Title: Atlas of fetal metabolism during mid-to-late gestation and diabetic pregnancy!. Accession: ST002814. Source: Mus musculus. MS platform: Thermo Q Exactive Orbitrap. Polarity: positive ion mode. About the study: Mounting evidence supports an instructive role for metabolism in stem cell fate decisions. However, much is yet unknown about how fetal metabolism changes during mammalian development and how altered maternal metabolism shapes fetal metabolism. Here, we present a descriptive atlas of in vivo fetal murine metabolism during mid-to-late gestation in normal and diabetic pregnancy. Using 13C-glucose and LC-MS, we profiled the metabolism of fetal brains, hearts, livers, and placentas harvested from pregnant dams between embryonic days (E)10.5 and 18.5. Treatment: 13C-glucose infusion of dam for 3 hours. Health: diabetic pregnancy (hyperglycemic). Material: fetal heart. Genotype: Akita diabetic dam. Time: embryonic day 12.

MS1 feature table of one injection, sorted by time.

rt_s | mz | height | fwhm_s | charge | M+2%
303 | 146.060 | 8.3e4 | 31 | - | -
303 | 543.234 | 5.5e4 | 15 | - | -
303 | 184.072 | 4.9e4 | 25 | - | -
303 | 159.091 | 4.3e4 | 28 | - | -
303 | 293.152 | 4.2e4 | 22 | - | -
303 | 196.080 | 2.6e4 | 79 | - | -
303 | 338.341 | 2.5e4 | 82 | - | -
303 | 339.058 | 2.5e4 | 22 | - | -
303 | 186.124 | 2.4e4 | 101 | - | -
303 | 171.116 | 2.0e4 | 35 | - | -
306 | 261.084 | 1.3e5 | 25 | - | -
306 | 212.054 | 4.3e4 | 25 | - | -
306 | 212.139 | 4.3e4 | 46 | - | -
306 | 390.132 | 4.1e4 | 25 | - | -
306 | 310.149 | 3.1e4 | 31 | - | -
306 | 428.080 | 3.0e4 | 15 | - | -
306 | 469.132 | 2.9e4 | 15 | - | -
306 | 174.149 | 2.7e4 | 31 | - | -
306 | 491.114 | 2.6e4 | 15 | - | -
306 | 182.048 | 2.5e4 | 25 | - | -
306 | 150.082 | 2.5e4 | 28 | - | -
306 | 365.206 | 2.5e4 | 177 | - | -
306 | 203.183 | 2.3e4 | 63 | - | -
306 | 223.096 | 1.9e4 | 53 | - | -
306 | 270.073 | 1.7e4 | 16 | - | -
309 | 212.062 | 1.8e5 | 37 | - | -
309 | 201.041 | 1.5e5 | 15 | - | -
309 | 157.061 | 1.2e5 | 31 | - | -
309 | 423.182 | 1.1e5 | 145 | 1 | -
309 | 194.048 | 1.1e5 | 31 | - | -
309 | 134.100 | 9.3e4 | 25 | - | -
309 | 200.975 | 9.3e4 | 25 | - | -
309 | 134.076 | 6.2e4 | 34 | - | -
309 | 86.061 | 6.1e4 | 209 | - | -
309 | 312.095 | 6.1e4 | 18 | - | -
309 | 564.553 | 5.7e4 | 38 | - | -
309 | 532.191 | 4.8e4 | 15 | - | -
309 | 845.144 | 4.8e4 | 25 | - | -
309 | 201.038 | 4.7e4 | 25 | - | -
309 | 561.534 | 4.7e4 | 59 | - | -
